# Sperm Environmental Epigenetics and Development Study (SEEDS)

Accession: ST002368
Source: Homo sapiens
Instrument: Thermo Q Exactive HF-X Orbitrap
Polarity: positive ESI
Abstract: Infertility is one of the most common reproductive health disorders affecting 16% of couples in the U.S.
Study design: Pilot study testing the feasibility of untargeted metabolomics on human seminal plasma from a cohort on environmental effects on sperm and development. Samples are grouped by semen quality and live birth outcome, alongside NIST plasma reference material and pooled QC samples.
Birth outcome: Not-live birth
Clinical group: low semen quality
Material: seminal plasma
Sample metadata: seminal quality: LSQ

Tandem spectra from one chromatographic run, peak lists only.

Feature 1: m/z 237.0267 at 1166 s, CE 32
data:
  108.9593: 100
  106.9437: 50
  223.0633: 44
  71.0492: 21
  222.9523: 18
  191.0193: 16
  126.9690: 13
  76.9330: 13
  209.0297: 11
  120.9592: 11

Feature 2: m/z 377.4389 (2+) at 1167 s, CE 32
data:
  349.4085: 100
  349.9078: 48
  340.4049: 36
  358.4150: 24
  356.4134: 20
  340.9023: 19
  328.3971: 17
  348.9098: 14
  296.9561: 14
  358.9131: 14

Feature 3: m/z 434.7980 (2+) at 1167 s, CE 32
data:
  184.0736: 100
  425.7903: 29
  86.0965: 15
  434.7994: 14
  426.2921: 13
  264.2693: 9
  425.2948: 9
  262.2519: 7
  259.0023: 7
  185.0779: 5

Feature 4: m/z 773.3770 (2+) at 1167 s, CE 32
data:
  184.0735: 100
  598.8921: 44
  632.5735: 35
  757.8669: 23
  439.9167: 19
  916.8412: 14
  599.8914: 12
  584.9120: 11
  596.9003: 11
  612.8985: 10

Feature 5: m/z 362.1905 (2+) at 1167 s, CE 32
data:
  362.1852: 100
  334.9442: 36
  80.9483: 28
  90.9768: 27
  349.4111: 25
  216.8746: 17
  347.9299: 15
  158.9636: 14
  701.3911: 9
  64.9779: 9

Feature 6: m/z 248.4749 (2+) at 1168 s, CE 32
data:
  227.4511: 100
  188.0222: 53
  159.0651: 40
  146.9734: 35
  236.4571: 34
  220.4441: 29
  289.9170: 29
  227.9522: 28
  234.0282: 27
  186.0062: 23

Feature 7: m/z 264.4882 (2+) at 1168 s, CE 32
data:
  227.4518: 100
  234.4595: 47
  236.4571: 47
  227.9521: 35
  146.9746: 22
  243.4650: 21
  220.4442: 20
  236.9564: 17
  234.9603: 16
  289.9200: 14

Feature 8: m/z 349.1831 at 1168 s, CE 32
data:
  349.1830: 100
  320.9587: 11
  302.9469: 7
  272.9815: 6
  200.8796: 6
  218.8901: 6
  216.8741: 5
  139.0160: 2
  80.9474: 2
  228.8741: 2

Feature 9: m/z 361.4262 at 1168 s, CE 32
data:
  80.9480: 100
  90.9768: 81
  346.9276: 73
  349.4052: 69
  186.9846: 67
  332.9007: 57
  312.9752: 51
  208.8843: 51
  206.8670: 50
  342.9983: 47

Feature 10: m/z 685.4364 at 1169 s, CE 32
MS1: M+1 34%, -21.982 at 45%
data:
  685.4345: 100
  184.0745: 1
  80.9478: 1
  286.6833: 1
  70.9642: 1
